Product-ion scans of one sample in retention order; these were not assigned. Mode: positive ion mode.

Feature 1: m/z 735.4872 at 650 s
strong (>30%): 158.9575 188.7776 232.1328 300.8995 327.9326 353.9135 364.9274 399.2079 413.2660 464.8975 465.2106 550.8154 564.2513 566.8716 573.7208 613.6276 619.8363 622.8060 633.7336 638.7656 672.6206 674.7165 687.8131 700.9164 718.7313 733.4636 733.5479 735.4893

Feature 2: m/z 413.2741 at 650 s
strong (>30%): 117.8997 158.9698 219.9275 240.9170 244.8412 247.9162 277.9123 278.9112 302.8969 311.2645 322.8772 331.1960 343.1489 370.8703 371.1039 371.1619 387.8640 389.4010 392.2398 410.7623 411.2340 411.2984 413.2801
medium (5-30%): 281.2445 310.8400 314.8328 372.1518 410.4721

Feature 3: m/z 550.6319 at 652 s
strong (>30%): 550.6305
medium (5-30%): 136.1090 176.9452 222.9082 226.9530 282.0763 283.9534 287.0384 299.3628 316.8836 322.8775 346.8883 364.8705 378.7879 382.1631 382.2059 382.8244 385.1784 386.2057 416.7953 438.8188 449.2713 490.8079 492.2234 547.3482 547.8416 548.3258 548.8569

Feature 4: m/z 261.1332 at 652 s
strong (>30%): 261.1329
medium (5-30%): 135.0021 223.1666 259.0915

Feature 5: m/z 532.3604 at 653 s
strong (>30%): 148.8398 185.0032 399.9306 406.7690 434.1720 441.7933 454.4153 469.8683 484.3727 529.3775 529.4104 529.4871 529.8488 530.4147 532.3619
medium (5-30%): 226.9494 240.9138 241.9151 248.8973 288.8399 315.0938 372.1659 419.9675 465.2267 467.8645 483.8782 529.3380 530.3775

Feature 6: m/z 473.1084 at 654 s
strong (>30%): 471.0999 471.3352
medium (5-30%): 172.1145 227.9483 270.9765 272.9642 300.8885 302.9482 356.1050 385.8648 413.4956 432.8220 453.8219 470.3938 470.4709 471.0362 471.1830 471.3839 473.1061

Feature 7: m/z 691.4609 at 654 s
strong (>30%): 228.0744 519.8201 584.7866 689.5131 691.4545
medium (5-30%): 161.2069 197.9980 226.9614 264.9081 280.1315 300.8885 329.3199 381.2839 422.9318 507.7696 567.7800 580.7391 582.8787 596.7949 597.8254 598.7711 600.7273 601.3904 611.7604 612.7102 632.7613 644.7044 653.1809

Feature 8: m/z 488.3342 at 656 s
strong (>30%): 110.1050 139.0505 190.1379 212.9258 217.1168 218.0996 222.9123 226.9526 240.9168 244.8847 270.9767 287.1423 312.8701 320.8572 330.8959 339.8813 355.1525 376.8967 382.8391 398.8734 398.9060 465.5016 473.4006 485.3262 485.3549 485.3876 486.3930 486.5070

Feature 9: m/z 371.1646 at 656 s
strong (>30%): 368.4276 369.3170 369.4283 371.1631
medium (5-30%): 129.9884 135.0019 234.0760 238.9055 256.8772 260.8677 283.2630 302.9831 303.9810 306.7371 324.3153 326.8993 329.2481 331.0044 351.0602 368.7859 369.0342 369.2540 369.2799
weak (<5%): 267.1240

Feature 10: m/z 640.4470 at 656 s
strong (>30%): 284.2681 321.1674 322.8734 330.2522 358.1501 360.9069 382.7693 385.3770 391.8665 430.8374 432.8763 444.8844 458.8444 469.2082 469.7771 510.7144 524.2969 526.8335 529.7944 546.8077 548.8328 550.8148 570.3427 578.7784 591.1097 626.7625 627.0513 638.6426

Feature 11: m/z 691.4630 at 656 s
strong (>30%): 158.9674 205.1079 278.9147 307.1483 318.1945 348.9207 401.9462 436.7540 487.8375 488.8923 547.2404 556.2476 574.7925 574.8640 598.7504 603.2411 603.8176 613.3067 614.7162 620.9155 627.7339 642.2733 645.8369 658.6320 688.4759 689.4444 689.5176 691.4573

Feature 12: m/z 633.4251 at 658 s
strong (>30%): 226.9539 227.9543 362.9276 631.4252 633.4260
medium (5-30%): 158.9622 184.8923 233.2063 241.9244 252.8730 272.9281 294.9376 360.2191 362.8435 417.3711 430.9156 472.8163 521.7900 537.7756 544.7859 548.7530 583.2966 584.8203 586.7940 589.0654 615.7319 619.0875 631.5051

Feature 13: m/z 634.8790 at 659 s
strong (>30%): 158.9704 222.9106 226.9541 278.9011 280.9110 283.2627 298.1485 348.1629 363.9849 401.9338 430.9172 459.1889 482.7982 490.8772 498.9122 502.8694 522.7411 551.7716 553.2255 571.4351 590.8819 592.8062 620.4095 631.1790 631.4512 632.1011 632.1810 633.3618

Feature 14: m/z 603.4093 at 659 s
strong (>30%): 207.0893 272.2943 466.8240 603.4053
medium (5-30%): 129.9905 196.9834 226.9493 250.3050 262.9145 265.9720 300.8539 353.2844 362.8247 362.9460 404.8259 430.9124 438.2804 443.7771 462.9516 469.9447 470.8463 536.7936 539.2479 539.3403 539.7930 586.5049 601.4765 601.5709

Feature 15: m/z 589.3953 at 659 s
strong (>30%): 211.1330 216.9262 244.9469 284.9422 285.1706 300.0817 308.9947 320.8677 322.8766 340.8976 346.8393 356.8222 362.8626 366.9431 420.8932 425.1845 443.0316 475.8242 482.8156 519.3441 519.4030 524.7900 525.2896 545.8170 569.2311 586.4279 587.4093 587.4531

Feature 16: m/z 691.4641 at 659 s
strong (>30%): 226.9585 312.8770 391.9049 420.8939 441.2918 448.8487 484.7974 486.9149 488.7907 488.8874 500.7887 530.7556 542.3098 599.8112 608.2432 609.8237 622.5167 625.3386 629.8578 632.6862 649.7340 668.7817 687.4343 689.4462 689.5051 691.4625
medium (5-30%): 241.7388 477.8377

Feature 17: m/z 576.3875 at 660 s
strong (>30%): 265.9644 280.9143 288.9143 312.8788 330.8883 333.9489 343.8602 352.8546 380.8374 415.8785 418.7538 422.1591 422.8091 423.7831 437.1943 441.8101 442.2951 444.8923 458.8567 480.7943 506.8020 510.1028 531.7642 541.8837 573.4147 574.4144
medium (5-30%): 338.8443 537.8447

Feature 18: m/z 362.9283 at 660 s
strong (>30%): 158.9634 226.9492
medium (5-30%): 158.9895 225.9734 226.9851 227.9810 249.8926 267.1627 278.9273 287.3035 295.0482 300.8841 360.1280 360.3224 360.3583 361.1894

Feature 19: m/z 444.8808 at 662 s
strong (>30%): 142.9396 175.0340 191.1039 226.9483 242.9194 263.9145 306.9067 380.1226 442.2950 443.2929
medium (5-30%): 213.0849 240.8978 243.9418 255.9431 264.9139 298.1169 347.2867 401.1636 402.8145 402.8863 412.7467 430.8329 443.3389

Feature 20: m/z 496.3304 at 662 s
strong (>30%): 226.9512 362.9246
medium (5-30%): 158.9603 232.1166 235.0530 240.9235 245.9028 274.1972 278.9071 282.9106 294.9339 302.9093 313.0979 322.8758 383.8583 401.8530 402.8384 428.8372 429.8592 430.9258 435.2574 436.8638 453.7827 455.3063 457.1216 493.2716 494.3103 494.3545

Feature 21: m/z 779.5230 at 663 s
strong (>30%): 528.8041 669.7937 683.7170 684.7836 779.5132
medium (5-30%): 183.0682 183.1005 301.2121 354.7805 376.8993 390.8533 413.9234 416.8826 422.8122 443.3194 444.7989 461.3257 480.8280 483.7895 508.7682 598.7482 633.8158 642.7852 662.7962 668.7286 691.2630 693.7334 710.3278

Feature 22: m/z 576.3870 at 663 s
strong (>30%): 129.9897 264.9894 300.7475 312.8776 329.8730 330.8937 344.8610 362.8556 371.1619 372.1588 390.8510 392.2009 415.8697 420.8613 439.1351 439.1643 440.1485 442.2917 447.4011 462.8112 489.3501 532.8572 551.2167 556.7969 573.4022 574.3963 574.4400 576.3807

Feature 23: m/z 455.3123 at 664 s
strong (>30%): 143.0092 184.8954 184.9900 226.9528 278.8950 283.2665 320.8575 324.8781 361.8788 371.1581 386.2445 390.8552 408.8744 410.8232 413.2751 414.2651 438.3394 451.0137 452.8487 453.1620 453.2998 455.3067
medium (5-30%): 241.0810 247.0842 300.8752 353.1131 431.2435 452.0491

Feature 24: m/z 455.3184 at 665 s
strong (>30%): 232.8914 289.9034 300.8793 302.8767 304.9154 313.0929 320.8761 322.8690 324.8703 340.8696 362.8148 385.1847 390.8637 397.1573 411.9295 413.2643 424.2598 452.3209 453.2392 453.3125 453.3665 453.5187
medium (5-30%): 230.9499 316.8416 341.0385 342.2738 343.3491 362.9474

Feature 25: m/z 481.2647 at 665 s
strong (>30%): 171.0037 229.0737 240.9179 244.2697 278.0957 278.8989 284.9904 300.8862 313.0894 322.8708 366.8607 372.0983 384.8473 385.3078 390.8480 411.1064 435.8995 441.3067 444.3531 445.7923 461.3458 466.0140 475.2042 478.3875 478.9141 479.1927 479.2536 479.3146

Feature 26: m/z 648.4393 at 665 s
strong (>30%): 158.9678 203.1081 230.9136 240.9241 277.1777 312.8783 322.8687 356.9063 376.8902 377.3073 378.8968 385.1790 394.8651 420.8623 466.8629 482.7563 517.1818 522.2374 536.7865 557.8452 558.8021 558.9262 564.2853 568.7922 586.7096 645.5007 646.5062 648.4405

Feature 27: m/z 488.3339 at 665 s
strong (>30%): 145.9669 158.9678 214.9922 222.8996 223.9223 226.9545 244.9012 284.9131 298.2699 308.9120 317.1709 323.9760 349.2711 350.0298 354.9026 376.8887 381.8565 407.4850 444.8777 445.9225 485.3381 485.3891 486.1052 486.3374 486.3990 488.3271
medium (5-30%): 216.9271 399.8765

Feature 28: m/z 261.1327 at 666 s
strong (>30%): 261.1300
medium (5-30%): 192.9372 197.2124 237.0215 259.1229
weak (<5%): 111.0839 132.8589

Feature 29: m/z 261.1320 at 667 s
strong (>30%): 261.1292
medium (5-30%): 110.1466 168.1976 174.9001 214.9327 238.1892 249.1324 259.1082 259.1898

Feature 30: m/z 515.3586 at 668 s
strong (>30%): 116.0517 155.0841 158.9620 174.9395 175.9775 223.8646 226.9582 236.8314 242.9278 243.9388 297.0160 301.7892 311.9697 344.8674 375.8619 386.1809 393.2167 399.8228 400.8375 406.8453 413.2646 422.7998 436.2960 454.8177 488.8253 504.0470 513.3461 513.4041

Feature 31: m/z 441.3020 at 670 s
strong (>30%): 269.8717 289.9097 291.8874 302.9835 308.9065 309.9051 324.8890 371.1602 372.1677 373.1535 438.7771 439.1562 439.2730 441.2996
medium (5-30%): 222.9052 240.9113 309.7755 325.8900 338.8744 373.0267 403.8430 420.8086 439.3605
weak (<5%): 297.0101

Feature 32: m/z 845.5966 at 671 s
strong (>30%): 177.0510 227.9639 361.0245 496.8098 512.3165 546.7852 554.6499 561.7973 592.7946 621.7493 622.7118 625.2257 670.6312 689.3538 697.7607 707.7574 728.7908 752.7704 754.7477 774.9453 776.2636 778.7371 790.2965 795.6620 799.1780 810.8536 843.5670 845.5997

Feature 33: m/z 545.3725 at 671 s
strong (>30%): 173.1245 216.9297 284.8825 329.9093 343.8426 344.8649 351.9482 366.7877 370.7906 370.8978 382.1980 384.7764 405.8479 413.2661 431.8223 478.1601 478.9002 481.2622 484.8817 497.2488 498.8023 499.7979 501.3286 511.2456 542.3296 542.4593 543.3869 543.6412

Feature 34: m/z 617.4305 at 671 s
strong (>30%): 133.9872 136.0858 175.1270 183.1014 284.8388 310.3499 313.8848 338.3364 343.1275 382.8321 400.8668 492.8854 499.1400 504.2230 526.8510 533.3306 551.3525 552.8339 568.8814 575.8428 584.3937 597.9922 617.4378
medium (5-30%): 174.9375 387.9156 471.2661 555.7887 615.3879

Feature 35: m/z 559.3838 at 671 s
strong (>30%): 217.0820 222.9171 224.9081 240.9188 245.8884 302.8900 311.2896 312.8708 322.8703 330.8754 344.8612 356.9095 357.1538 358.1543 370.8901 401.9028 444.8809 445.7664 466.8695 468.0162 473.3279 475.0257 515.7888 526.3398 538.0075 557.3633 557.4378 559.3832

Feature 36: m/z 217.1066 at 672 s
strong (>30%): 143.0473 200.9309 217.1061
medium (5-30%): 162.1227 186.1280 215.1223 215.1463

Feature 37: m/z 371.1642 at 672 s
strong (>30%): 191.9746 320.1384 324.3335 329.2051 369.1454 369.2748 369.3016 369.4306 371.1666
medium (5-30%): 184.0984 267.8561 304.9704 368.4286 369.3082

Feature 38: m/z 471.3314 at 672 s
strong (>30%): 129.9862 135.0020 172.1187 181.1178 199.0268 218.9144 231.9692 265.9627 266.9747 269.0423 288.0264 331.2870 333.8986 401.8548 468.3043 468.8060 469.2603 469.3228 469.3828 471.3308
medium (5-30%): 341.2252 469.5447

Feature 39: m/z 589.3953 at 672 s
strong (>30%): 241.0255 245.8322 277.9658 288.0568 298.8673 366.9476 375.1693 385.9085 387.1950 421.1961 450.3720 496.1405 521.1597 541.8987 587.3689 587.4819 589.3953
medium (5-30%): 153.0872 350.8743 362.8599 428.8061 430.8142 521.7773 525.2359 526.8234 528.8248 545.0702 586.4645

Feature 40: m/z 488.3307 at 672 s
strong (>30%): 158.9575 163.1880 181.0509 216.9296 221.9648 226.9491 240.9297 283.9398 284.9361 287.9521 288.9317 294.9501 330.2019 334.8697 337.9376 350.8966 352.8927 376.9018 378.9038 398.8731 437.9773 444.8898 446.8646 485.3434 485.3941 486.1262 486.3461 486.3781

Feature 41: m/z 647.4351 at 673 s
strong (>30%): 135.1199 174.9348 220.9348 226.9485 252.8829 300.8959 310.9562 362.9253 366.8600 415.8374 443.9246 447.8943 454.7852 466.8578 491.8172 512.3523 534.8544 536.7532 536.8591 553.8162 558.7276 558.7982 584.8311 604.3217 644.4835 645.4129 645.4908 647.4324

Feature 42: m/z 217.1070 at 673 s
strong (>30%): 200.9279

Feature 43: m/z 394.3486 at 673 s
strong (>30%): 394.3448
medium (5-30%): 96.0132 134.0984 158.9666 166.9742 175.9507 184.9025 240.9222 250.1594 251.1639 252.8815 266.9700 282.0645 320.3110 322.2468 323.2549 325.0054 329.2394 345.3432 347.9131 347.9576 351.8416 354.9974 357.1424 374.6858 390.6642 391.6988 392.2816

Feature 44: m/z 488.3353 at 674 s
strong (>30%): 198.9920 202.9847 216.9198 218.9190 222.9081 226.9505 240.9143 265.9570 281.9376 284.9160 300.8871 308.8992 312.8654 323.8662 352.9281 354.8831 364.8759 376.8894 398.8758 403.3132 417.2518 420.8820 444.8880 449.3023 473.8661 485.3432 486.3340 488.3383

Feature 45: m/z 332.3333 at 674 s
strong (>30%): 107.9716 197.9716 221.9695 240.2682 259.1155 265.9549 277.1392 304.9200 315.1810 318.2036 332.3283
medium (5-30%): 133.0923 226.9666 299.2646 300.2908

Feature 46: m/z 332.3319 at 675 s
strong (>30%): 129.9926 154.0332 185.1194 197.9736 198.0257 247.0679 265.9630 275.1634 330.2370 332.3306
medium (5-30%): 134.0972 156.1659 200.1726

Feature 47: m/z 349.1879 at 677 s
strong (>30%): 107.9642 234.8991 272.9983 349.1882
medium (5-30%): 278.9223 282.9493 284.8864 347.1817 347.2558

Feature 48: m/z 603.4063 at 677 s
strong (>30%): 226.9535 469.9272 560.7806 603.4073
medium (5-30%): 160.9728 237.9696 265.9572 288.0541 294.9440 347.0001 364.0017 372.8585 389.1631 397.8707 398.1365 401.9410 429.2562 464.1484 472.3514 488.9190 492.8379 534.4806 538.7839 542.4882 557.8455 568.0717 599.8820 601.4592

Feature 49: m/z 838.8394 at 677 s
strong (>30%): 218.9237 226.9488 227.9493 236.9919 242.9288 270.9875 346.3002 362.9308 435.1816 471.1073 540.2853 574.8326 589.8455 594.7149 603.7415 610.7698 638.7670 646.2535 663.8458 684.3356 688.7281 724.3051 732.9433 744.6799 748.2555 758.7433 768.2399 770.8551

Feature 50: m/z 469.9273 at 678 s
strong (>30%): 128.9475 129.9931 161.0154 172.1170 173.1193 184.9794 198.9961 200.9480 226.9548 242.9191 265.9599 266.9651 269.9567 280.1089 333.9098 359.8766 386.1862 395.8097 401.1378 401.9269 402.1422 422.7980 442.1541 442.5306 446.8422 467.3214 467.3713 468.2996

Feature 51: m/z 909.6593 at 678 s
strong (>30%): 197.9817 233.1808 317.1422 332.2980 498.8983 524.8124 528.7932 538.7460 542.7698 548.8196 570.7569 572.7639 578.7532 618.2184 693.6846 730.8274 742.6718 780.8423 811.6979 826.2461 826.6349 830.6713 842.2391 845.8448 859.7495 866.8029 870.1263 906.6359

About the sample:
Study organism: Montastraea annularis
MS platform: maXis
Study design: Microbial isolates associated with the coral Montastraea annularis were profiled by mass spectrometry for molecular networking. The runs include isolate extracts, a media blank and a solvent blank.
Method: maXis
Project: M annularis microbial community isolates
Keywords: proteomics
